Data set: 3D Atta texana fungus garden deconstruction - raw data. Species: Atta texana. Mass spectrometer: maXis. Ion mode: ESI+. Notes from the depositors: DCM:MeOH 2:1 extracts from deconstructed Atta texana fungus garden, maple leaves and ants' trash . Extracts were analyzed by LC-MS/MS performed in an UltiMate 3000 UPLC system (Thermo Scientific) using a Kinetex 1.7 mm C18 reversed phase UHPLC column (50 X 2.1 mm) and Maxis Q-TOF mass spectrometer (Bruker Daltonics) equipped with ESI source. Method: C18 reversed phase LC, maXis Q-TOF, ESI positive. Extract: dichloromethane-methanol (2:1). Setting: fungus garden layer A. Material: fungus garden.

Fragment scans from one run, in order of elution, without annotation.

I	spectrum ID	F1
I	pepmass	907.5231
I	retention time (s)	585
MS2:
569.2017=100
629.2219=76
570.2080=51
630.2218=37
571.2017=31
628.2159=30
631.2328=25
597.2009=20
904.5706=10
572.2043=10
598.1960=9
903.5597=9
602.2318=8
886.5656=7
573.2288=7
905.5639=7
601.2316=7
541.2091=7
542.2026=5
615.2010=5
496.1720=5
599.2017=5

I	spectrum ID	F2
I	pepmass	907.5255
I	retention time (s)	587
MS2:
627.2789=100
629.2273=25
905.5759=21
628.2818=21
569.2047=20
903.5588=19
626.2777=16
904.5700=16
628.2081=15
593.2548=14
594.2984=13
629.2810=12
627.1994=11
570.2021=10
597.2025=10
885.5600=9
365.2791=8
534.2594=8
611.2313=7
595.2847=7
356.0645=7
870.5344=7

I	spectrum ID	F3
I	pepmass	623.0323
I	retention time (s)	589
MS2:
540.0050=100
623.0333=79
477.9875=37
558.0154=31
393.9701=26
475.9935=25
413.9747=18
455.9856=17
331.9535=15
415.9720=14
351.9588=12
290.9261=10
541.0197=9
457.9806=7
329.9530=7
353.9527=7
373.9606=7
289.9406=6
476.9986=6
291.9346=5
354.9379=5
333.9490=5

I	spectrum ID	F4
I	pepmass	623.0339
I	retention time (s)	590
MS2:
623.0334=100
540.0044=86
477.9889=35
393.9700=30
558.0150=24
455.9855=23
415.9742=15
475.9946=15
289.9409=11
541.0105=11
329.9580=9
331.9512=9
413.9778=8
457.9812=7
411.9814=7
246.9182=6
542.0143=5
478.9874=5
269.9437=5
290.9196=5
245.9373=5
353.9523=5

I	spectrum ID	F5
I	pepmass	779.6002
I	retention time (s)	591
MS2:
779.5979=100
184.0701=19
189.1645=9
307.2585=9
109.0985=7
187.1546=7
95.0834=6
135.1156=6
215.1802=5
759.5560=5
777.5488=5
97.0969=5
119.0845=5
201.1669=5
133.1075=4
195.1024=4
161.1315=4
183.0158=4
224.0744=4
308.2559=4
205.1260=4
249.0593=4

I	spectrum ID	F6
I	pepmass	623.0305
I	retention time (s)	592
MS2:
540.0047=100
623.0336=93
477.9894=42
393.9691=32
475.9931=25
331.9517=25
558.0241=21
455.9851=20
541.0067=16
413.9789=14
415.9737=13
351.9562=13
478.9811=12
405.3763=11
353.9568=10
352.9409=8
411.9846=7
433.3644=7
406.3716=6
291.9369=5
373.9649=5
476.9987=5

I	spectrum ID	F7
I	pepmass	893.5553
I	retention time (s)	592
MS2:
539.2394=100
540.2408=35
615.2547=19
893.5554=14
541.2443=7
616.2620=7
614.2490=3
538.2281=2
362.1668=2
109.0995=2
570.2579=2
583.2399=1
542.2281=1
273.2190=1
617.2696=1
611.2585=1
223.1474=1
363.1619=1

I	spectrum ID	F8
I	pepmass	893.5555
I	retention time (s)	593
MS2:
539.2405=100
540.2426=38
615.2584=22
893.5550=14
541.2461=6
616.2601=4
614.2576=3
583.2341=2
538.2327=2
570.2671=1
664.6136=1
360.1552=1
584.2337=1
555.2335=1
201.1600=1
229.1511=1

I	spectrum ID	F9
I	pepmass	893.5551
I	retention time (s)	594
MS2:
539.2411=100
540.2458=36
615.2581=16
893.5585=9
541.2499=6
616.2619=4
614.2505=2
583.2320=2
570.2618=1
617.2744=1

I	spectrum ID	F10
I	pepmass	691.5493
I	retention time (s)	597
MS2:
691.5480=100
597.5069=8
573.4872=5
163.1475=5
121.0907=5
249.2565=5
137.1305=5
597.4800=5
123.0772=5
261.2246=4
307.2586=4
119.0803=4
173.1301=4
613.4825=4
251.1768=4
123.1159=4
676.5862=4
216.0774=4
575.5036=4
203.1442=4
281.2417=4
595.4739=4

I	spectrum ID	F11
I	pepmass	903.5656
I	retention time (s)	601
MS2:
903.5687=100
593.2767=90
801.4570=68
520.2457=60
592.2654=59
591.2607=58
594.2776=43
533.2523=38
802.4585=32
609.2690=29
548.2803=26
521.2512=22
519.2375=22
534.2571=21
610.2786=19
758.4434=17
759.4363=14
531.2406=14
492.2440=14
549.2800=13
608.2684=13
773.4134=10

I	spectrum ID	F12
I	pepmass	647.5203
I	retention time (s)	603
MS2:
647.5227=100
308.2692=4
119.0830=4
165.1613=3
177.1632=3
125.1331=3
216.1803=3
367.2669=3
569.4739=3
222.1090=2
122.0905=2
141.0543=2
255.2192=2
249.1021=2

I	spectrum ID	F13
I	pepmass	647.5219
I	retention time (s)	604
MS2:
647.5234=100
155.1095=4
137.1315=4
128.1432=4
203.1043=4
203.1810=4
179.1057=3
269.2209=3
235.1680=3
145.0981=3
104.0599=3
110.1015=3
165.0904=3
175.1457=3
293.1824=3
151.1117=3
159.1160=3
302.2854=3
173.1250=3
162.1355=3
213.1638=3
310.2656=3

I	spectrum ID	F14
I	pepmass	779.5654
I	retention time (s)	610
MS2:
779.5590=100
184.0681=47
523.3176=23
497.3049=21
498.3124=13
476.3307=10
95.0840=10
121.1000=10
262.2509=9
339.2744=9
151.0705=9
243.0771=9
275.1637=9
233.2265=8
125.0977=8
173.1283=8
201.0784=8
340.3517=7
163.1459=7
395.3582=7
335.2302=7
183.1023=7

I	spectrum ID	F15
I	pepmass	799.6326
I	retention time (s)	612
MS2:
262.2529=100
799.6312=65
280.2620=20
250.2546=20
600.5665=18
263.2524=12
233.2234=11
151.0777=9
135.1150=8
601.5666=8
602.5939=7
161.1377=7
194.9998=6
618.5836=6
283.2603=6
780.6247=5
189.1648=5
284.2637=5
357.3562=5
588.5756=5
406.3575=5
797.6012=5

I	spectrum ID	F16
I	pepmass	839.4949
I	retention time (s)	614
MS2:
613.4786=100
614.4828=36
375.2588=13
615.4828=13
579.2798=10
125.0948=8
353.2756=7
314.2764=6
837.6599=6
199.1469=6
837.6116=6
165.0901=6
262.2486=6
839.4904=6
137.1285=6
354.2740=5
697.4874=5
159.1186=4
441.3156=4
712.5680=4
282.0386=4
465.1409=4

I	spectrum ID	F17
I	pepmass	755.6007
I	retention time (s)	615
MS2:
755.5989=100
184.0691=13
284.2743=8
283.2581=6
194.9990=5
285.2722=4
185.0800=3
119.0835=3
270.2007=3
187.1561=3
397.3547=3
147.1211=3
379.2831=3
149.1280=2
163.1160=2
243.1736=2
429.0222=2
289.1426=2
753.5417=2
501.3415=2
183.1294=2
336.2181=2

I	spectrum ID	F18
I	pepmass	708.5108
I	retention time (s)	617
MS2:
495.2652=100
551.3268=89
607.3890=71
663.4534=41
552.3305=36
608.3939=30
496.2677=29
439.2016=23
664.4572=17
553.3346=7
440.2061=7
497.2712=6
609.3973=5
283.2614=4
665.4588=4
383.1401=2
284.2633=2
554.3317=1
610.4023=1

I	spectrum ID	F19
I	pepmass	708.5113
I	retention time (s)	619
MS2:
495.2647=100
551.3279=99
607.3902=76
663.4532=43
552.3310=33
496.2688=30
608.3932=30
664.4567=19
439.2018=18
609.3960=7
553.3338=7
497.2718=5
440.2057=5
665.4601=5
283.2610=4
383.1405=3

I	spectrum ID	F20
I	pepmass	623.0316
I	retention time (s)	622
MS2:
623.0324=100
540.0033=92
477.9879=51
558.0162=36
393.9710=28
475.9949=24
413.9716=16
331.9543=14
455.9882=14
541.0021=12
290.9265=12
457.9851=12
289.9359=11
415.9681=9
373.9613=9
351.9606=9
269.9318=8
353.9510=8
291.9372=7
245.9364=6
542.0181=6
244.9211=5

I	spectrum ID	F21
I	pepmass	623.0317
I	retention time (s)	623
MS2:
540.0047=100
623.0300=84
477.9892=45
558.0140=33
475.9934=32
393.9727=26
455.9886=20
413.9750=18
415.9708=18
331.9606=14
289.9444=12
457.9882=12
395.9722=10
478.9886=10
267.9422=9
351.9638=9
269.9374=9
411.9846=7
332.9299=7
245.9347=7
311.9390=7
248.9765=7

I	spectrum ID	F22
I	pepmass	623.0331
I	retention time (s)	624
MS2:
623.0323=100
540.0067=87
477.9899=41
413.9727=39
558.0161=36
455.9873=30
393.9673=27
475.9915=21
415.9758=19
541.0214=14
331.9530=13
329.9553=12
269.9346=11
248.9793=9
457.9771=8
309.9500=8
245.9302=8
478.9858=8
353.9511=8
495.9967=7
288.9300=7
351.9548=7

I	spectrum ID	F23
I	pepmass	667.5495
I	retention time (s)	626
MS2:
667.5492=100
622.0328=7
284.2639=3
282.2849=3
571.4744=3
328.3051=2
412.3661=2
285.2655=2
189.1647=2
439.3447=2
537.5316=2
192.1516=2
425.3849=2
164.1495=2
249.9027=2
163.1029=2
239.2294=2
265.2736=2
300.3056=2
409.4254=1
259.2047=1
344.2697=1

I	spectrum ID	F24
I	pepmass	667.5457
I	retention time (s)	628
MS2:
667.5507=100
622.0395=9
609.2384=9
282.2946=8
261.2180=8
282.2673=8
165.1640=7
277.2853=6
458.2772=6
149.1281=6
207.0963=6
309.3190=6
211.1469=6
538.5507=6
664.6937=5
227.1776=5
269.1363=5
409.3593=5
133.0929=5
177.1605=5
206.1577=5
391.2523=5

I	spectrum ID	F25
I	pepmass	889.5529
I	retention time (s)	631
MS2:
539.2426=100
611.2486=72
551.2320=48
889.5454=40
610.2488=40
593.2763=34
612.2567=33
615.2580=30
552.2301=19
887.5637=17
887.4962=17
609.2712=15
887.6066=14
540.2320=14
592.2706=12
594.2720=10
550.2557=9
549.2538=9
615.4788=7
570.2698=7
614.2478=6
583.2130=6

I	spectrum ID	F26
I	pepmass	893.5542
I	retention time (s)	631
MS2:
539.2402=100
540.2426=46
615.2579=35
893.5582=31
616.2574=17
551.2275=9
541.2354=7
541.2640=6
583.2333=5
610.2473=5
611.2483=5
612.2523=5
891.5678=4
613.2649=4
890.5385=4
614.2482=4
570.2584=4
553.2367=4
554.2368=3
552.2336=3
584.2457=2
889.6128=2

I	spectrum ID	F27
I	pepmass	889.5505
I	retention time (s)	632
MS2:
539.2409=100
593.2784=27
615.2505=25
611.2473=24
551.2273=14
552.2258=14
887.5739=13
594.2729=12
612.2518=11
610.2546=10
887.4874=10
540.2418=7
605.2294=7
539.1891=5
595.2852=5
592.2657=5
664.6133=5
614.2562=4
609.2742=4
614.4796=4
616.2573=4
886.6508=4

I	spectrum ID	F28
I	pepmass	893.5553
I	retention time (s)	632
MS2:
539.2390=100
540.2449=34
893.5517=22
615.2538=21
616.2502=8
541.2465=5
583.2319=3
538.2343=3
617.2569=3
614.2443=3
555.2404=3
570.2663=2
542.2318=2
683.6363=2
551.2456=1
664.6180=1
584.2311=1
890.5392=1
531.9086=1
611.2460=1
610.2498=1
263.1783=1

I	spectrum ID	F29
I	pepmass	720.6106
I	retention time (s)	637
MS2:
720.6102=100
718.5907=9
621.4969=9
411.3542=8
603.5504=8
623.4988=8
619.4755=6
321.2235=6
120.9636=5
264.2465=5
95.0827=5
148.9993=4
153.0537=4
599.5034=4
201.1659=4
458.3541=4
339.1486=4
171.1091=4
199.0217=4
305.2098=4
135.1162=4
233.1451=4

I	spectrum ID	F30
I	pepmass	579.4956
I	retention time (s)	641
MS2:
579.4946=100
282.2771=29
299.3055=9
298.3341=7
283.2701=5
193.0554=5
285.1201=5
